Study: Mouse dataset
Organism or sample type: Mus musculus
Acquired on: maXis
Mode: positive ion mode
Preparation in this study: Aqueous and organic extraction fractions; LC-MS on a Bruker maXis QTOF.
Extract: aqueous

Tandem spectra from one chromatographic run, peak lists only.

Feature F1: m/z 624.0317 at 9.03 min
mass Height
477.9893 57
540.0054 125
558.0156 47
622.0289 1000

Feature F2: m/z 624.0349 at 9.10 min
mass Height
475.9926 41
477.9898 61
540.0038 118
558.0148 49
622.0287 1000

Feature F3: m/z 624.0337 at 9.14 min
mass Height
477.9885 41
540.0062 138
558.0184 43
622.0292 1000

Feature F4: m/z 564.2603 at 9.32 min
mass Height
136.9284 192
154.9006 156
165.0233 128
176.9987 134
180.0354 130
184.0715 324
192.9512 307
195.9544 158
210.9838 168
263.0899 130
267.9186 128
288.0268 136
306.8442 128
316.8817 151
335.1158 149
337.1813 164
341.2357 151
342.3212 128
343.1848 196
344.0915 177
344.1168 141
360.9839 139
361.0217 134
374.6517 151
459.2186 595
468.2325 305
468.7192 281
477.2279 1000
477.7393 128
478.2370 301
495.2461 516
512.2208 128
524.7279 139
534.2480 222
535.2632 313
537.6586 145

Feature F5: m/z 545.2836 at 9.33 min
mass Height
95.0850 110
104.1078 91
136.9256 140
146.9820 502
155.0088 182
173.0211 99
176.9897 120
180.9659 88
184.0717 279
189.9808 91
192.9545 144
195.0005 190
206.0437 91
207.9985 283
210.9688 131
228.9788 109
258.9645 89
339.2133 107
339.2790 102
341.2337 125
341.3011 1000
342.3067 198
443.2533 114
459.2148 196
461.2619 348
461.3336 95
477.2261 401
478.2360 185
483.2608 126
485.2486 133
486.2668 120
487.2804 367
488.2838 104
495.2346 235
534.2438 99
536.2474 95

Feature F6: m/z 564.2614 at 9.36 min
mass Height
105.8535 149
136.9329 287
154.9427 176
163.0148 145
179.9724 176
182.0062 159
192.9559 229
244.1274 142
254.0124 176
267.1536 142
280.1041 145
292.8806 149
303.1085 173
341.2946 207
344.0981 140
359.2520 178
373.2086 140
387.7267 166
388.0638 161
405.2656 147
413.1524 166
445.6696 154
459.2129 287
468.2115 193
469.2283 171
477.2306 1000
477.3044 169
478.2288 448
490.7669 142
493.9200 243
494.2385 145
495.2386 424
516.1337 173
520.2627 395
541.2226 145
561.8149 145

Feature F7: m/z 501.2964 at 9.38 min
mass Height
120.9661 73
123.1134 63
136.9274 88
154.9419 86
161.9621 53
176.9932 76
192.9544 77
195.0018 90
196.9532 53
201.1341 66
210.9657 120
252.9196 62
272.9216 67
290.9338 176
308.9435 131
321.2072 53
324.2293 47
341.1000 58
341.3032 390
342.2441 56
342.2994 60
343.1931 49
346.9597 122
364.9655 104
381.3040 66
402.0672 45
423.7495 47
443.2540 198
458.9432 51
459.2149 105
460.2198 55
461.2627 1000
462.2711 108
477.2261 291
478.2285 92
495.2375 98

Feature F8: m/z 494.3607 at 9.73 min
mass Height
104.1055 230
110.0699 132
133.1065 123
142.0259 121
151.0998 123
155.0106 304
174.9738 130
180.9580 146
184.0739 794
242.0269 117
248.2432 123
253.0008 154
273.7751 121
278.1790 136
293.8386 123
294.1969 128
305.6672 123
317.1830 243
322.3077 123
324.3216 329
328.0751 150
329.1551 198
331.1476 125
335.1021 121
345.2070 121
355.0006 142
355.3212 1000
356.3218 302
358.3345 150
367.2274 117
391.2147 121
415.1818 123
426.7293 177
459.2289 119
473.2097 132
478.3319 265

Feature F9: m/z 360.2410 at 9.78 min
mass Height
112.0252 171
112.9910 159
131.0005 1000
142.0578 133
144.0908 156
151.0190 142
154.1238 137
154.9378 147
156.9803 140
159.1023 137
167.0210 154
171.0835 133
183.1249 140
184.9853 149
196.1076 448
213.9981 159
215.0679 145
222.0231 140
234.1136 142
249.0214 161
251.8528 145
260.1638 142
266.2956 142
272.1079 135
279.9842 135
285.1159 142
293.1704 455
307.2174 145
314.1836 149
317.1781 792
319.1908 135
324.3761 137
329.1960 225
333.1920 171
335.1821 194
358.3555 147

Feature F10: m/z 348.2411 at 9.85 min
mass Height
88.0139 45
95.0838 124
102.9093 43
109.1015 46
112.0265 164
112.9908 68
120.9982 42
121.1019 80
123.0803 100
124.9887 49
131.0022 317
135.0006 50
137.0945 69
149.0126 97
149.1347 105
179.1427 178
184.1005 50
185.0462 63
191.1452 52
195.0724 57
223.0504 216
230.1363 129
231.1207 43
237.2227 71
244.2146 45
293.1758 639
294.1825 142
311.1875 1000
311.2581 65
311.3051 57
312.1904 171
321.3165 45
325.1830 56
329.1982 250
330.2162 47
346.2704 60

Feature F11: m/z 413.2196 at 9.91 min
mass Height
110.9758 82
130.0496 77
132.0340 77
136.9313 83
137.0198 80
149.0177 93
156.0098 83
163.0205 76
169.0539 83
183.8987 82
192.9607 91
199.1124 91
207.1129 93
237.1533 87
238.9537 87
271.1644 83
277.2269 77
293.1778 994
294.1831 169
303.1982 94
309.1774 82
311.0665 77
311.1875 1000
313.2068 77
319.1955 137
320.1935 124
321.2053 102
329.2028 507
330.1997 171
331.2149 128
333.2003 78
337.2016 132
338.2034 128
342.2377 113
355.2087 132
385.2256 83

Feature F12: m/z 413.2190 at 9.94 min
mass Height
124.9997 141
136.9289 121
149.0614 95
155.0130 84
159.0020 87
162.9537 135
163.0183 229
184.0649 87
186.0423 101
192.9515 84
206.9760 83
215.0824 91
257.2251 95
263.8102 83
277.1870 83
293.1755 1000
294.1786 212
296.9441 88
311.1866 717
312.1917 222
319.1892 276
320.1912 225
321.0295 84
321.2123 131
323.2255 97
329.2024 270
337.1988 191
339.2162 135
341.2378 134
343.1857 101
344.2126 98
348.2380 94
352.2607 90
355.2268 88
383.2484 91
404.3084 117

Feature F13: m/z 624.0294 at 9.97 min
mass Height
477.9907 67
540.0051 152
558.0145 55
622.0291 1000

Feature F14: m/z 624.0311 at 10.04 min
mass Height
393.9708 41
475.9908 40
477.9892 57
540.0051 128
558.0179 55
622.0296 1000

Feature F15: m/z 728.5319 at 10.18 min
mass Height
197.1186 110
243.1420 62
319.1932 62
337.2039 64
374.2581 1000
374.7593 418
375.2599 103
377.2656 245

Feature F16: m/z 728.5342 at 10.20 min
mass Height
197.1183 126
206.1235 49
243.1421 75
319.1941 63
337.2045 80
374.2580 1000
374.7590 427
375.2602 105
377.2658 294

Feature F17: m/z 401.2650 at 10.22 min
mass Height
91.0571 433
100.9562 117
105.0641 214
131.0851 134
134.0992 117
135.0769 185
141.0632 117
143.0829 342
145.1012 240
146.9632 117
149.1323 117
157.1180 153
159.0789 117
159.1161 250
161.1308 123
170.0984 121
175.1099 146
188.0785 130
189.1226 123
189.1609 180
195.1131 178
205.0451 123
206.1209 130
216.1843 140
225.1630 130
227.1770 231
267.2125 149
269.2252 301
293.2298 142
311.2398 200
337.2019 161
338.2059 144
341.3535 123
369.2360 157
399.2991 320
401.2614 1000

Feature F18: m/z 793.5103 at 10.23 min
mass Height
184.0731 73
319.1929 710
320.1961 162
321.1992 47
337.2045 1000
338.2064 212
355.2151 71
363.2231 43
377.2652 59
393.2288 803
394.2333 310
395.2309 40
439.2340 340
439.3171 47
440.2375 89
441.2390 43
506.3615 42
605.5472 47
606.5463 55

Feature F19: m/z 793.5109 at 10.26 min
mass Height
184.0721 103
319.1933 701
320.1964 186
337.2029 1000
338.2059 222
355.2129 100
377.2641 61
393.2293 863
393.7313 52
394.2322 234
397.2256 40
439.2342 338
440.2405 111
605.5406 84
606.5498 42

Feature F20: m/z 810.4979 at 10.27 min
mass Height
184.0724 1000
185.0753 73
319.1919 438
320.1943 66
335.1632 81
337.2040 518
338.2086 56
339.1967 50
341.3010 72
355.2153 77
393.2302 480
394.2312 83
411.2027 125
413.1933 47
417.2254 45
444.8008 44
456.2253 569
457.2255 135
459.7586 41
491.2804 40
629.5457 67

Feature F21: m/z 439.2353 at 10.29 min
mass Height
128.9873 41
135.0144 41
214.0871 40
219.0556 43
282.1596 49
316.7188 43
319.1928 966
320.1944 206
321.1996 108
337.2034 1000
337.2633 53
338.2079 226
339.2062 48
341.3033 53
342.3098 41
355.2123 51
356.2163 46

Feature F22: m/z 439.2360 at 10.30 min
mass Height
108.9930 42
109.0990 42
121.1012 41
123.9917 47
124.0183 43
133.0376 45
135.0030 40
155.0103 43
182.0708 45
218.1025 40
241.9743 41
286.6945 49
292.1217 41
303.2386 45
313.2681 42
319.1927 786
319.2411 48
320.1986 113
323.2339 41
337.2040 1000
338.2077 148
339.2097 45
355.2140 120
356.2190 62
379.2813 45
393.2306 56
418.1882 56

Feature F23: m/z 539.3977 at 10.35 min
mass Height
104.1073 824
112.0277 239
131.0016 906
149.0132 333
184.0728 649
186.0108 150
197.1176 884
206.1229 593
209.1150 249
223.0487 242
239.0914 152
243.1432 287
263.2362 259
277.1411 152
295.1948 269
303.1847 158
304.1876 210
313.2044 180
317.1868 192
319.1940 497
335.8860 166
337.2051 1000
337.2728 224
338.2103 351
338.2404 229
351.2347 158
355.1995 246
361.7409 154
362.2539 629
362.7559 365
363.2563 224
364.2646 156
374.2544 541
374.7578 666
375.2654 216
393.2241 222

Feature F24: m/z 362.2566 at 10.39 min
mass Height
97.9652 79
109.0990 139
112.0269 169
121.1011 135
131.0004 564
131.0831 114
133.0054 87
135.0445 114
149.0104 213
151.1534 105
156.9958 107
167.0197 112
193.1563 110
195.0696 83
197.1197 181
206.1216 86
222.1269 82
223.0450 166
234.0771 103
241.0216 87
268.2990 184
295.1873 350
313.2063 212
313.3701 83
314.2807 117
315.1675 84
317.1778 1000
318.1781 232
319.1900 485
320.1974 164
321.1960 86
331.2112 151
335.1887 839
336.1864 114
337.2037 568
338.2045 202

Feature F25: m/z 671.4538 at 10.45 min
mass Height
175.0529 58
184.0746 78
220.1058 54
223.1528 55
224.8763 48
264.0822 53
267.2773 55
301.2055 56
317.1798 1000
318.1825 109
319.1915 242
320.1927 109
326.1099 50
331.2153 50
335.1908 282
335.2302 82
336.1871 64
337.2033 162
338.2155 48
339.1470 75
339.2082 87
341.1780 397
342.1802 118
350.2613 96
353.2180 54
356.2130 66
359.1815 94
363.2473 52
369.2516 56
381.2373 49
391.7818 50
393.2267 82
502.8553 50
549.3327 53
587.3364 52
594.1035 48

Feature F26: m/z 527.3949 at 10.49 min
mass Height
95.0838 132
112.0275 286
121.1011 138
131.0016 466
149.0110 343
155.0084 147
173.0173 160
184.0701 245
197.1170 351
206.1209 331
223.0479 306
231.1406 474
239.2286 140
240.1472 135
243.1408 202
263.2358 143
295.1928 153
313.2049 372
313.2712 162
314.2029 175
319.1927 390
331.2114 250
337.2034 323
341.3031 1000
342.3030 220
350.2557 469
350.7613 127
351.2545 151
354.2922 239
362.2530 845
362.7589 618
363.2625 155
363.7545 130
364.7496 148
387.2405 301
405.2457 164

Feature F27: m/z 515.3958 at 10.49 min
mass Height
95.0877 93
109.1017 97
112.0275 320
121.0299 101
131.0008 340
149.0095 105
167.0211 77
175.0344 92
203.1375 98
223.0490 231
231.1410 1000
240.1485 93
263.2355 74
295.1937 396
313.2047 380
313.2750 100
314.2112 172
319.1868 150
331.2137 300
332.2188 76
337.2069 94
338.2051 89
349.2504 90
350.2546 838
350.7583 452
351.2594 163
352.2524 90
354.2699 118
371.2726 81
375.2668 81
375.7756 84
387.2392 419
388.2389 109
405.2498 131
405.2561 110
461.2870 70

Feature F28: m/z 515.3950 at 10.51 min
mass Height
109.1027 199
112.0272 469
131.0005 479
134.9950 151
149.0122 156
197.1181 110
210.1148 135
216.7819 96
217.0222 102
223.0496 560
231.1422 1000
232.1468 150
275.1303 93
295.1949 314
296.1990 209
297.2053 116
312.1946 92
313.2020 333
313.2724 153
314.2083 130
319.1885 145
319.2388 91
331.2133 378
332.2185 125
337.2062 135
350.2572 926
350.7583 632
351.2680 137
374.2520 95
375.7624 139
387.2410 499
388.2413 131
389.2471 107
398.2472 96
405.2532 344
476.3126 103

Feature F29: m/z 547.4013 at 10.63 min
mass Height
293.1783 833
294.1794 119
295.1826 42
311.1393 44
311.1882 1000
312.1913 100
329.1990 336
330.2035 53
337.1985 59
461.2795 41
545.3956 59

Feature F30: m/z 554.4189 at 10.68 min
mass Height
112.0282 608
114.0236 48
121.0344 51
121.0997 53
131.0012 256
135.1158 49
139.1125 58
149.0129 42
166.0548 68
197.1161 183
198.1273 71
207.1287 89
223.0471 400
224.0544 82
243.1394 67
244.1497 907
245.1519 86
247.2432 67
265.1506 40
265.2498 51
319.1918 95
321.2109 341
322.2099 76
337.2055 48
339.2199 478
339.2806 83
340.2240 68
357.2294 119
375.2657 230
375.7656 91
376.2721 1000
376.7720 595
377.2701 76
395.2483 69

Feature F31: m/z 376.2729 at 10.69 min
mass Height
95.0864 45
103.0219 57
109.1029 60
112.0276 664
112.9907 72
119.0881 43
121.1008 90
131.0017 466
135.1127 74
149.0093 331
163.1436 41
164.1477 41
197.1188 64
198.1268 46
223.0466 557
224.0499 53
237.1167 44
244.1482 249
265.2491 44
319.1937 98
320.1982 46
321.2079 656
322.2096 60
337.2050 105
339.2194 1000
340.2227 259
343.2091 79
357.2328 206

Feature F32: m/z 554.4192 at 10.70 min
mass Height
109.1019 64
112.0275 716
121.0328 98
121.1006 55
131.0013 282
149.0107 84
149.1278 50
151.1480 42
163.1485 65
167.0237 43
184.0750 51
197.1162 77
198.1244 101
207.1289 195
216.1394 54
223.0482 441
243.1416 58
244.1499 1000
245.1519 62
265.2523 66
319.1939 83
321.2090 408
322.2132 87
337.2034 115
339.2207 461
340.2237 159
357.2294 161
375.2642 163
375.7632 117
376.2722 924
376.7724 665
377.2784 193
378.2733 74
395.2449 78
413.2522 67

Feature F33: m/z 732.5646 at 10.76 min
mass Height
184.0724 47
244.1498 151
339.2202 50
375.2641 60
376.2730 875
376.7744 406
377.2723 133
379.2813 1000
380.2840 102

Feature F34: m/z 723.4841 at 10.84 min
mass Height
184.0724 358
185.0793 47
236.1628 81
367.1927 1000
367.2760 53
368.1974 327
368.2837 147
368.7816 99
369.1978 51
369.2845 52
376.2725 109
376.7817 85
377.2671 53
377.7791 74
379.2786 77
385.2047 48
397.2750 61
415.2551 40

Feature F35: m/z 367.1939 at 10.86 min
mass Height
95.0861 122
97.9672 241
107.0872 155
109.1032 127
119.0876 133
121.0443 145
123.0138 145
125.0072 161
135.1163 191
137.1318 131
141.0350 141
145.0984 155
151.0471 125
153.0929 124
160.0547 155
161.1274 135
169.0153 122
169.0825 124
177.0625 133
177.1685 137
184.1013 141
189.1693 223
190.0518 137
209.0468 122
231.0611 213
233.0816 133
239.0853 125
249.0813 159
271.0980 137
305.2398 191
323.2479 201
337.2043 183
338.2648 135
339.2164 187
341.2467 303
367.1933 1000

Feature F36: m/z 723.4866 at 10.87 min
mass Height
95.0832 48
125.0015 53
184.0738 321
185.0819 57
236.1574 57
319.2005 41
321.2238 42
337.2761 47
339.2854 43
367.1933 1000
367.2847 48
367.7787 55
368.1945 352
368.2865 203
368.7830 114
369.2840 66
371.2571 47
373.2126 40
376.2752 81
377.2762 123
378.7758 51
379.2757 140
385.2049 51

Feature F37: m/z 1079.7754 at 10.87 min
mass Height
367.1944 1000
368.1946 247
723.4811 154
724.4893 62

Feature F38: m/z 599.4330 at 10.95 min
mass Height
319.1925 736
320.1967 160
337.2041 1000
338.2070 275
339.2051 49
355.2127 102
543.3393 240
544.3398 46

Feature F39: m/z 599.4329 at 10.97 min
mass Height
104.1069 58
319.1932 893
320.1957 191
337.2036 1000
338.2062 194
355.2139 119
356.2142 40
543.3406 189

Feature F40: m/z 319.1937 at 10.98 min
mass Height
85.9591 94
93.0678 80
97.0670 79
107.0836 80
111.0806 109
112.9849 90
119.0128 116
123.1199 89
125.1355 87
137.0268 116
137.0641 83
147.1148 148
151.1474 82
153.0188 92
154.0423 102
155.0368 83
163.1469 103
175.1468 152
183.0754 96
189.0979 145
189.1633 86
203.1855 82
213.0718 80
227.0990 87
234.0891 86
235.0707 109
245.1359 96
245.2294 113
257.1116 96
259.1183 85
263.2352 87
267.1243 85
303.2154 103
310.3789 92
317.1707 96
319.1933 1000
